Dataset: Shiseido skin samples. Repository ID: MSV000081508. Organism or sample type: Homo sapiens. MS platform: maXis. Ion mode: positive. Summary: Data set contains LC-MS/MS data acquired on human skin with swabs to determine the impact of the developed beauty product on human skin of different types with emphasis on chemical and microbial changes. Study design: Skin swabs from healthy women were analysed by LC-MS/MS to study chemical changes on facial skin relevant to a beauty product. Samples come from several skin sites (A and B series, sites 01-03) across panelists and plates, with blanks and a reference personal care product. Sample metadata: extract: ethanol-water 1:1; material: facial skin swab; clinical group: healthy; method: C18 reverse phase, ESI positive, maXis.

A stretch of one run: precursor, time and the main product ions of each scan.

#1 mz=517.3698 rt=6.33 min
peak 188.103 0.104
peak 221.113 0.095
peak 245.939 0.096
peak 247.201 0.281
peak 248.207 0.086
peak 349.183 0.116
peak 455.334 0.088
peak 498.511 0.149
peak 504.760 0.086
peak 507.506 0.122
peak 509.997 0.099
peak 515.323 0.123
peak 515.372 0.301
peak 517.367 1.000

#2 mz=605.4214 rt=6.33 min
peak 113.064 0.105
peak 124.083 0.104
peak 185.115 0.122
peak 191.140 0.119
peak 254.142 0.095
peak 319.195 0.109
peak 382.982 0.109
peak 443.766 0.098
peak 507.286 0.126
peak 534.788 0.104
peak 554.784 0.134
peak 598.126 0.114
peak 603.380 0.111
peak 605.424 1.000

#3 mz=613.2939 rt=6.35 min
peak 217.047 0.028
peak 233.071 0.048
peak 259.084 0.027
peak 288.196 0.035
peak 311.215 0.031
peak 445.299 0.041
peak 459.721 0.038
peak 489.306 0.067
peak 533.331 0.106
peak 534.340 0.035
peak 535.350 0.042
peak 606.395 0.027
peak 611.422 0.027
peak 613.292 1.000

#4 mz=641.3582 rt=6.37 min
peak 134.105 0.041
peak 189.004 0.045
peak 298.207 0.048
peak 432.768 0.041
peak 561.398 1.000
peak 562.401 0.239
peak 568.301 0.052
peak 623.778 0.042

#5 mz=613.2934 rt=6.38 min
peak 233.070 0.184
peak 295.863 0.195
peak 300.026 0.172
peak 386.224 0.206
peak 409.817 0.188
peak 409.857 0.172
peak 453.265 0.173
peak 465.256 0.190
peak 486.807 0.182
peak 490.981 0.188
peak 595.977 0.254
peak 596.398 0.177
peak 611.330 0.201
peak 613.291 1.000

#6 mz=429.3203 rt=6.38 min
peak 153.062 0.135
peak 176.062 0.151
peak 189.186 0.141
peak 236.119 0.145
peak 254.251 0.181
peak 300.911 0.184
peak 309.279 0.630
peak 310.290 0.202
peak 355.208 0.146
peak 372.139 0.138
peak 373.134 0.140
peak 393.139 0.151
peak 411.219 0.132
peak 429.318 1.000

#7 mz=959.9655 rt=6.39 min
peak 85.064 0.196
peak 165.094 0.203
peak 363.078 0.208
peak 396.868 0.310
peak 437.180 0.205
peak 468.834 0.215
peak 477.335 0.236
peak 507.507 0.305
peak 576.778 0.203
peak 674.199 0.313
peak 674.323 0.282
peak 674.420 0.205
peak 712.810 0.196
peak 959.957 1.000

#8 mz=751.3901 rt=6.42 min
peak 227.125 0.045
peak 397.191 0.030
peak 406.873 0.036
peak 500.292 0.030
peak 569.659 0.028
peak 626.382 0.030
peak 631.436 0.148
peak 632.442 0.034
peak 649.448 0.036
peak 678.010 0.030
peak 747.440 0.042
peak 748.266 0.031
peak 749.444 0.035
peak 751.387 1.000

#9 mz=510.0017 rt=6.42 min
peak 173.029 0.459
peak 249.110 0.455
peak 291.047 0.412
peak 299.231 0.446
peak 330.971 0.515
peak 342.921 0.434
peak 347.189 0.416
peak 363.178 0.416
peak 458.918 0.476
peak 489.201 0.592
peak 496.437 0.412
peak 498.492 1.000
peak 507.319 0.906
peak 507.483 0.871

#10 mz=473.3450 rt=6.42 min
peak 97.102 0.059
peak 99.081 0.058
peak 121.065 0.065
peak 166.982 0.074
peak 177.112 0.067
peak 247.086 0.053
peak 325.168 0.051
peak 341.240 0.063
peak 424.299 0.052
peak 453.201 0.072
peak 468.727 0.051
peak 471.308 0.099
peak 471.342 0.052
peak 473.346 1.000

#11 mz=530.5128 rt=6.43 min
peak 79.058 0.534
peak 113.058 0.562
peak 130.085 0.585
peak 166.091 0.659
peak 235.207 0.528
peak 247.965 0.591
peak 276.959 0.733
peak 305.136 0.557
peak 343.222 0.591
peak 423.510 0.562
peak 433.030 0.688
peak 497.029 0.756
peak 498.492 1.000
peak 521.011 0.545

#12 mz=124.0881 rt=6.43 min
peak 123.095 0.216
peak 124.043 0.218
peak 124.088 1.000

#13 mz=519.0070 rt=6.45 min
peak 96.057 0.185
peak 173.084 0.222
peak 233.074 0.233
peak 267.223 0.222
peak 374.227 0.181
peak 453.938 0.170
peak 480.479 0.181
peak 507.500 0.532
peak 508.002 0.334
peak 512.731 0.190
peak 516.322 0.427
peak 516.381 0.239
peak 516.508 0.211
peak 517.371 1.000

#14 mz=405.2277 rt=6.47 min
peak 153.054 0.106
peak 269.157 0.124
peak 286.962 0.111
peak 297.178 0.102
peak 303.180 0.108
peak 308.253 0.105
peak 314.844 0.107
peak 318.094 0.104
peak 319.882 0.120
peak 325.275 1.000
peak 326.278 0.315
peak 386.232 0.112
peak 387.203 0.134
peak 405.223 0.119

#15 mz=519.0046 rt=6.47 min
peak 133.086 0.470
peak 210.112 0.341
peak 286.957 0.338
peak 330.964 0.626
peak 371.215 0.488
peak 453.108 0.323
peak 460.519 0.359
peak 469.303 0.314
peak 498.490 1.000
peak 507.483 0.413
peak 508.004 0.572
peak 516.367 0.398
peak 517.317 0.389
peak 517.361 0.575

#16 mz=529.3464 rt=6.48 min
peak 133.085 0.939
peak 187.150 0.826
peak 274.189 0.488
peak 299.240 0.582
peak 357.258 0.498
peak 377.224 0.906
peak 451.992 0.507
peak 467.351 0.751
peak 498.998 0.573
peak 507.494 0.671
peak 523.858 0.512
peak 527.327 0.610
peak 527.378 0.568
peak 529.353 1.000

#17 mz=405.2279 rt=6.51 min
peak 125.097 0.042
peak 247.246 0.046
peak 275.087 0.042
peak 278.150 0.053
peak 307.266 0.056
peak 325.273 1.000
peak 326.277 0.214
peak 386.888 0.040
peak 387.202 0.055

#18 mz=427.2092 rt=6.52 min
peak 113.134 0.063
peak 114.895 0.050
peak 142.940 0.189
peak 183.090 0.074
peak 235.908 0.059
peak 324.326 0.781
peak 325.329 0.120
peak 325.360 0.071
peak 355.329 0.068
peak 375.204 0.048
peak 386.233 0.071
peak 419.224 0.059
peak 424.262 0.063
peak 427.209 1.000

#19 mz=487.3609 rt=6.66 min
peak 101.095 0.013
peak 151.115 0.010
peak 265.189 0.010
peak 303.110 0.011
peak 317.676 0.012
peak 383.239 0.011
peak 387.205 0.014
peak 407.359 0.014
peak 447.288 0.016
peak 448.850 0.010
peak 472.317 0.011
peak 475.955 0.011
peak 485.339 0.010
peak 487.359 1.000

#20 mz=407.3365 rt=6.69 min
peak 80.947 0.193
peak 133.087 0.509
peak 134.087 0.196
peak 151.069 0.313
peak 174.134 0.257
peak 239.149 0.345
peak 241.124 0.252
peak 247.100 0.369
peak 257.246 0.220
peak 297.211 0.274
peak 297.236 0.247
peak 343.828 0.330
peak 344.231 0.296
peak 407.332 1.000

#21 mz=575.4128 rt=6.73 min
peak 123.114 0.042
peak 131.072 0.051
peak 133.085 0.040
peak 223.134 0.052
peak 224.063 0.066
peak 242.121 0.043
peak 281.245 0.069
peak 318.203 0.043
peak 415.236 0.042
peak 420.340 0.042
peak 458.817 0.042
peak 468.328 0.049
peak 555.425 0.053
peak 575.415 1.000

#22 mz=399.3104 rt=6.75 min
peak 163.018 0.514
peak 175.014 1.000
peak 189.163 0.857
peak 193.952 0.607
peak 277.110 0.471
peak 317.201 0.707
peak 319.260 0.379
peak 326.124 0.557
peak 338.269 0.450
peak 380.940 0.450
peak 381.194 0.971
peak 381.244 0.571
peak 390.237 0.778
peak 395.869 0.443

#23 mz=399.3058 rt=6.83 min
peak 144.932 0.108
peak 173.114 0.119
peak 187.030 0.190
peak 187.073 0.131
peak 297.226 0.129
peak 303.290 0.185
peak 304.293 0.185
peak 305.198 0.221
peak 339.257 0.385
peak 339.888 0.175
peak 340.277 0.152
peak 378.230 0.223
peak 382.865 0.254
peak 399.303 1.000

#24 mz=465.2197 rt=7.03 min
peak 223.062 0.435
peak 227.863 0.356
peak 242.904 0.317
peak 267.023 0.290
peak 289.211 0.299
peak 290.214 0.393
peak 299.064 0.610
peak 300.177 0.390
peak 340.135 0.347
peak 385.273 0.299
peak 404.279 0.311
peak 433.329 0.356
peak 449.921 0.305
peak 465.223 1.000

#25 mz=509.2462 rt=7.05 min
peak 216.025 0.093
peak 253.174 0.093
peak 269.177 0.081
peak 271.189 0.137
peak 271.207 0.133
peak 315.222 0.146
peak 403.270 0.135
peak 423.486 0.091
peak 429.290 0.118
peak 434.309 0.097
peak 447.293 0.155
peak 463.796 0.090
peak 498.499 0.155
peak 509.246 1.000

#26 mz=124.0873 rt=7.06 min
peak 124.038 0.155
peak 124.088 1.000
peak 124.142 0.050

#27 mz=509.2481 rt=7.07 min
peak 117.092 0.069
peak 271.196 0.204
peak 287.186 0.134
peak 289.157 0.061
peak 289.206 0.132
peak 341.232 0.093
peak 427.269 0.074
peak 427.339 0.121
peak 429.292 0.164
peak 447.305 0.192
peak 448.305 0.111
peak 464.342 0.067
peak 468.727 0.076
peak 509.248 1.000

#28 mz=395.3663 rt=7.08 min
peak 149.024 1.000
peak 167.035 0.047
peak 224.070 0.047
peak 233.118 0.076
peak 239.096 0.063
peak 240.102 0.381
peak 250.087 0.064
peak 252.065 0.125
peak 266.082 0.223
peak 267.090 0.133
peak 268.097 0.215
peak 269.106 0.045
peak 296.131 0.171
peak 395.367 0.086

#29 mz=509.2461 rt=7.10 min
peak 110.071 0.070
peak 152.044 0.087
peak 287.185 0.072
peak 307.212 0.088
peak 315.223 0.117
peak 359.247 0.090
peak 385.255 0.108
peak 403.270 0.190
peak 428.344 0.098
peak 429.294 0.107
peak 430.296 0.143
peak 447.305 0.146
peak 507.490 0.178
peak 509.244 1.000

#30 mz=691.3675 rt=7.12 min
peak 159.064 0.022
peak 166.114 0.018
peak 239.096 0.030
peak 337.221 0.025
peak 359.244 0.021
peak 377.039 0.023
peak 429.292 0.024
peak 559.291 0.022
peak 571.418 0.079
peak 572.416 0.031
peak 687.750 0.019
peak 689.420 0.040
peak 689.747 0.027
peak 691.368 1.000
